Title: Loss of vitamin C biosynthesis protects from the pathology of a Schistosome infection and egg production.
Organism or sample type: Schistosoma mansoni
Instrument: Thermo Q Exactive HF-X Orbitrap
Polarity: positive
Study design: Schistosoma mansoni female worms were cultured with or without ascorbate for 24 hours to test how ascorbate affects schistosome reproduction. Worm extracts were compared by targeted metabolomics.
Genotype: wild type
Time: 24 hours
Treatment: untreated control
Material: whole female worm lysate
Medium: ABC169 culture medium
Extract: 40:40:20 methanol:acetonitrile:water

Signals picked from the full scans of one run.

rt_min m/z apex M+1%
7.69 293.144 2.2e5 -
7.71 314.112 1.1e6 -
7.71 130.046 9.3e5 -
7.71 132.073 9.0e5 -
7.71 258.144 4.3e5 -
7.71 419.313 1.8e5 -
7.71 199.107 1.7e5 -
7.71 77.880 1.6e5 -
7.73 147.073 2.1e6 -
7.73 524.096 7.3e5 -
7.73 168.039 7.2e5 -
7.73 133.074 4.9e5 -
7.73 338.181 2.4e5 -
7.75 72.044 3.7e5 -
7.75 70.066 2.4e5 -
7.75 351.108 1.8e5 -
7.75 502.115 1.6e5 -
7.77 335.079 1.6e6 -
7.77 205.999 1.4e6 -
7.77 151.017 3.0e5 -
7.77 383.098 2.6e5 -
7.77 169.043 2.4e5 -
7.77 543.070 2.0e5 -
7.77 664.145 1.1e5 -
7.79 574.092 6.4e5 -
7.79 126.022 5.4e5 -
7.79 524.056 5.2e5 -
7.79 87.044 4.7e5 -
7.79 169.040 4.1e5 -
7.79 515.105 3.2e5 -
7.79 277.121 2.9e5 -
7.79 540.071 2.6e5 -
7.79 162.112 2.5e5 -
7.79 345.126 2.0e5 -
7.79 568.182 1.7e5 -
7.79 173.091 1.4e5 -
7.79 546.398 1.4e5 -
7.79 129.102 1.3e5 -
7.81 831.150 1.0e6 42
7.81 86.060 9.0e5 -
7.81 87.055 8.5e5 -
7.81 168.084 5.2e5 -
7.81 428.035 4.5e5 -
7.81 357.061 3.8e5 -
7.81 310.175 3.0e5 -
7.81 379.130 3.0e5 -
7.81 853.132 2.6e5 -
7.81 322.105 2.6e5 -
7.81 168.050 2.1e5 -
7.81 73.789 2.1e5 -
7.81 187.126 1.6e5 -
7.81 687.100 1.6e5 -
7.81 698.252 1.0e5 -
7.81 213.094 1.0e5 -
7.83 542.066 7.4e5 -
7.83 220.100 3.8e5 -
7.83 475.126 3.7e5 -
7.83 203.113 3.1e5 -
7.83 356.144 2.9e5 -
7.83 154.044 2.0e5 -
7.83 430.087 1.1e5 -
7.85 332.560 5.0e5 29
7.85 116.034 3.0e5 -
7.85 184.026 1.8e5 -
7.85 951.485 1.4e5 -
7.85 315.095 1.1e5 -
7.85 768.089 9.9e4 -
7.85 107.060 7.7e4 -
7.86 370.051 3.8e5 -
7.86 497.107 1.6e5 -
7.86 171.016 1.4e5 -
7.88 245.113 2.6e6 -
7.88 155.042 4.1e5 -
7.88 118.061 3.0e5 -
7.88 953.596 1.8e5 -
7.88 469.069 1.7e5 -
7.88 719.269 1.4e5 -
7.88 195.122 1.1e5 -
7.88 142.032 1.1e5 -
7.88 311.090 1.1e5 -
7.90 951.153 4.1e5 -
7.90 951.046 4.0e5 -
7.90 308.080 2.3e5 -
7.90 403.180 1.4e5 -
7.90 280.091 1.0e5 -
7.90 207.998 1.0e5 -
7.90 445.152 9.6e4 -
7.92 131.117 1.5e6 -
7.92 233.112 2.0e5 -
7.92 158.081 1.7e5 -
7.92 519.177 1.6e5 -
7.92 100.112 1.5e5 -
7.92 450.181 1.4e5 -
7.92 116.094 1.4e5 -
7.92 294.147 9.4e4 -
7.92 140.010 8.0e4 -
7.92 421.172 7.8e4 -
7.92 77.022 6.9e4 -
7.94 227.113 2.0e6 10
7.94 276.166 9.4e5 -
7.94 951.040 4.9e5 -
7.94 260.026 3.5e5 -
7.94 106.052 2.7e5 -
7.94 81.045 1.8e5 -
7.94 261.144 1.8e5 -
7.94 475.279 1.6e5 -
7.94 126.102 1.6e5 -
7.94 405.188 1.6e5 -
7.94 427.149 1.4e5 -
7.94 346.160 1.3e5 -
7.94 77.022 9.6e4 -
7.94 266.122 8.3e4 -
7.96 176.091 2.4e6 7
7.96 107.053 5.4e5 -
7.96 950.593 4.9e5 -
7.96 179.048 3.6e5 -
7.96 98.984 3.0e5 -
7.96 106.070 2.0e5 -
7.96 361.100 1.9e5 -
7.96 496.213 1.7e5 -
7.96 472.163 1.7e5 -
7.96 105.042 1.1e5 -
7.96 168.069 8.6e4 -
7.98 238.044 1.9e6 -
7.98 88.039 1.6e6 -
7.98 254.018 7.3e5 -
7.98 198.052 4.2e5 -
7.98 195.002 4.0e5 -
7.98 106.030 2.3e5 -
7.98 431.116 2.1e5 -
7.98 950.489 2.0e5 -
7.98 212.037 1.9e5 -
7.98 276.000 1.8e5 -
7.98 252.048 1.7e5 -
7.98 415.142 1.7e5 -
7.98 782.567 1.3e5 -
7.98 252.107 9.8e4 -
7.98 143.081 8.0e4 -
8.00 214.090 7.3e5 -
8.00 144.982 4.7e5 -
8.00 263.073 3.4e5 -
8.00 184.066 3.2e5 -
8.00 175.107 1.9e5 -
8.00 204.134 1.7e5 -
8.00 230.139 1.7e5 -
8.00 213.123 1.4e5 -
8.00 393.160 1.4e5 -
8.00 175.118 9.7e4 -
8.00 760.584 8.4e4 -
8.00 111.074 7.3e4 -
8.02 212.100 3.6e5 -
8.02 320.036 1.5e5 -
8.02 951.600 1.4e5 -
8.02 1047.783 1.2e5 -
8.04 248.160 1.1e6 11
8.04 184.121 2.7e5 -
8.04 951.374 2.1e5 -
8.04 177.106 1.6e5 -
8.04 116.073 1.5e5 -
8.04 228.195 9.0e4 -
8.04 167.081 6.2e4 -
8.05 950.931 5.4e5 -
8.05 950.703 5.1e5 -
8.05 221.084 1.8e5 -
8.05 116.068 1.6e5 -
8.05 82.052 1.2e5 -
8.05 347.093 1.0e5 -
8.05 391.283 9.3e4 -
8.07 559.156 5.7e5 -
8.07 198.084 3.0e5 -
8.07 214.058 2.0e5 -
8.07 158.165 1.2e5 -
8.07 116.094 1.0e5 -
8.07 279.092 8.4e4 -
8.07 117.102 8.3e4 -
8.09 159.076 2.0e6 6
8.09 134.044 1.9e6 -
8.09 206.055 1.3e6 -
8.09 246.155 9.9e5 -
8.09 272.171 6.3e5 13
8.09 124.999 6.3e5 -
8.09 367.138 5.8e5 -
8.09 222.029 5.5e5 -
8.09 314.074 5.4e5 -
8.09 426.046 4.7e5 -
8.09 370.051 4.6e5 -
8.09 951.149 4.5e5 -
8.09 241.078 4.5e5 -
8.09 531.135 2.7e5 -
8.09 259.092 2.6e5 -
8.09 257.052 2.6e5 -
8.09 395.160 2.5e5 -
8.09 810.598 2.2e5 -
8.09 386.025 1.8e5 -
8.09 116.047 1.4e5 -
8.09 349.065 1.3e5 -
8.09 112.075 1.2e5 -
8.09 156.041 9.0e4 -
8.09 167.048 8.6e4 -
8.09 590.424 7.5e4 -
8.11 298.100 1.2e6 10
8.11 136.061 1.2e6 -
8.11 950.815 7.6e5 -
8.11 202.070 6.2e5 -
8.11 156.065 2.3e5 -
8.11 340.027 1.9e5 -
8.11 97.028 1.3e5 -
8.11 387.197 1.2e5 -
8.11 546.399 1.1e5 -
8.11 637.133 1.1e5 -
8.11 783.570 8.9e4 -
8.11 77.812 7.9e4 -
8.11 373.096 7.1e4 -
8.13 201.086 4.4e5 -
8.13 113.070 3.4e5 -
8.13 666.130 2.8e5 -
8.13 309.128 2.6e5 -
8.13 97.039 2.3e5 -
8.13 456.199 1.5e5 -
8.13 100.075 1.4e5 -
8.15 119.089 1.3e6 -
8.15 239.105 1.1e6 -
8.15 118.062 4.4e5 -
8.15 951.263 2.6e5 -
8.15 277.061 2.1e5 -
8.15 513.137 1.8e5 -
8.15 118.111 1.7e5 -
8.15 148.095 1.5e5 -
8.15 150.059 1.5e5 -
8.15 430.087 1.1e5 -
8.15 309.087 9.7e4 -
8.17 360.149 8.0e5 17
8.17 278.124 3.1e5 -
8.17 329.192 2.8e5 -
8.17 307.989 2.4e5 -
8.17 111.044 1.1e5 -
8.19 331.110 4.6e5 -
8.19 368.027 3.2e5 -
8.19 100.021 2.6e5 -
8.19 204.995 1.7e5 -
8.19 412.111 1.7e5 -
8.19 810.130 1.5e5 -
8.19 856.040 1.5e5 -
8.19 420.161 1.4e5 -
8.19 715.206 1.1e5 -
8.19 464.122 1.0e5 -
8.19 213.093 1.0e5 -
8.21 218.149 1.6e6 10
8.21 244.165 5.4e5 19
8.21 171.076 5.2e5 -
8.21 352.054 5.1e5 -
8.21 179.048 5.1e5 -
8.21 124.087 3.6e5 -
8.21 504.178 2.6e5 -
8.21 335.063 2.5e5 -
8.21 258.144 2.4e5 -
8.21 519.177 2.4e5 -
8.21 291.063 2.1e5 -
8.21 162.021 2.0e5 -
8.21 76.021 1.7e5 -
8.21 82.065 1.7e5 -
8.21 77.021 1.6e5 -
8.21 244.128 1.6e5 -
8.21 216.122 1.4e5 -
8.21 214.098 1.3e5 -
8.21 659.137 1.3e5 -
8.21 541.159 1.0e5 -
8.21 77.022 1.0e5 -
8.21 520.152 1.0e5 -
8.21 142.032 9.8e4 -
8.23 381.078 1.4e6 14
8.23 148.094 8.3e5 -
8.23 306.128 3.9e5 -
8.23 233.058 3.0e5 -
8.23 148.070 2.9e5 -
8.23 347.084 2.6e5 -
8.23 84.059 2.2e5 -
8.23 576.190 2.1e5 -
8.23 148.049 1.9e5 -
8.23 148.073 1.8e5 -
8.23 130.077 1.6e5 -
8.23 406.235 1.3e5 -
8.23 287.206 7.7e4 -
8.23 271.089 7.6e4 -
8.23 178.122 6.8e4 -
8.25 148.064 8.8e5 -
8.25 85.028 4.2e5 -
8.25 148.065 4.0e5 -
8.25 374.035 3.2e5 -
8.25 425.042 3.1e5 -
8.25 147.112 2.8e5 -
8.25 301.186 2.3e5 -
8.25 353.076 1.4e5 -
8.25 534.139 1.4e5 -
8.25 148.067 1.4e5 -
8.25 490.175 1.3e5 -
8.25 84.046 1.3e5 -
8.25 307.992 1.2e5 -
8.25 227.102 1.2e5 -
8.25 328.111 1.1e5 -
8.25 333.167 1.0e5 -
8.25 207.017 9.1e4 -
8.25 131.033 9.0e4 -
8.25 354.284 6.6e4 -
8.26 148.057 9.1e5 -
8.26 249.107 8.2e5 -
8.26 148.063 6.6e5 -
8.26 148.028 5.5e5 -
8.26 331.095 5.0e5 10
8.26 148.095 4.8e5 -
8.26 192.024 2.9e5 -
8.26 207.998 2.1e5 -
8.26 390.009 1.7e5 -
8.26 473.234 1.4e5 -
8.26 186.034 1.3e5 -
8.26 156.072 8.3e4 -
8.28 146.980 2.1e5 -
8.28 231.097 1.7e5 -
8.28 286.150 1.4e5 -
8.28 274.102 1.3e5 -
8.30 303.176 3.9e5 -
8.30 251.096 1.8e5 -
8.30 707.824 1.5e5 -
8.30 345.104 8.8e4 -
8.32 401.138 3.3e5 30
8.32 195.122 1.3e5 -
8.32 201.036 1.0e5 -
8.34 88.076 2.1e6 -
8.34 156.040 7.5e4 -
8.34 398.997 5.0e4 -
8.36 178.008 2.5e5 -
8.36 193.982 1.3e5 -
8.36 347.166 9.8e4 -
8.36 414.320 8.8e4 -
8.38 250.093 1.5e6 -
8.38 88.039 7.1e5 -
8.38 262.150 5.6e5 10
8.38 212.086 3.7e5 -
8.38 74.024 2.0e5 -
8.38 533.076 1.5e5 -
8.38 423.163 1.0e5 -
8.38 194.084 9.2e4 -
8.38 112.075 8.7e4 -
8.38 169.097 8.5e4 -
8.38 383.216 8.3e4 -
8.38 202.107 7.7e4 -
8.38 105.074 7.5e4 -
8.40 72.081 1.8e6 -
8.40 511.094 4.7e5 23
8.40 298.095 4.4e5 -
8.40 731.362 3.5e5 48
8.40 289.160 2.8e5 -
8.40 212.088 2.2e5 -
8.40 273.118 1.5e5 -
8.40 126.102 1.5e5 -
8.40 527.068 1.3e5 -
8.40 114.073 1.2e5 -
8.40 78.956 1.1e5 -
8.40 155.081 8.8e4 -
8.40 378.070 7.2e4 -
8.40 213.093 7.2e4 -
8.40 264.039 5.7e4 -
8.42 89.079 1.0e5 -
8.42 373.096 8.4e4 -
8.44 201.086 3.5e5 -
8.44 401.149 1.1e5 -
8.44 81.070 7.2e4 -
8.44 160.901 4.9e4 -
8.46 328.124 2.6e5 -
8.46 168.068 1.7e5 -
8.46 144.927 1.1e5 -
8.46 239.094 8.2e4 -
8.46 277.121 7.0e4 -
8.46 431.084 6.3e4 -
8.46 399.292 6.1e4 -
8.47 205.081 1.1e6 -
8.47 731.863 2.6e5 -
8.47 259.092 2.1e5 -
8.47 124.039 1.6e5 -
8.47 89.071 1.3e5 -
8.47 202.180 1.0e5 -
8.47 762.274 1.0e5 -
8.47 284.994 9.9e4 -
8.47 113.090 8.5e4 -
8.47 421.172 8.0e4 -
8.47 136.086 6.6e4 -
8.47 122.106 6.5e4 -
8.49 372.070 1.7e5 -
8.49 353.025 1.5e5 -
8.49 275.134 1.1e5 -
8.49 590.425 7.3e4 -
8.49 299.099 5.8e4 -
8.49 194.153 5.8e4 -
8.49 123.030 4.7e4 -
8.51 88.076 2.2e6 -
8.51 239.105 1.4e6 -
8.51 170.092 5.9e5 -
8.51 132.076 5.6e5 -
8.51 72.081 3.5e5 -
8.51 156.113 1.6e5 -
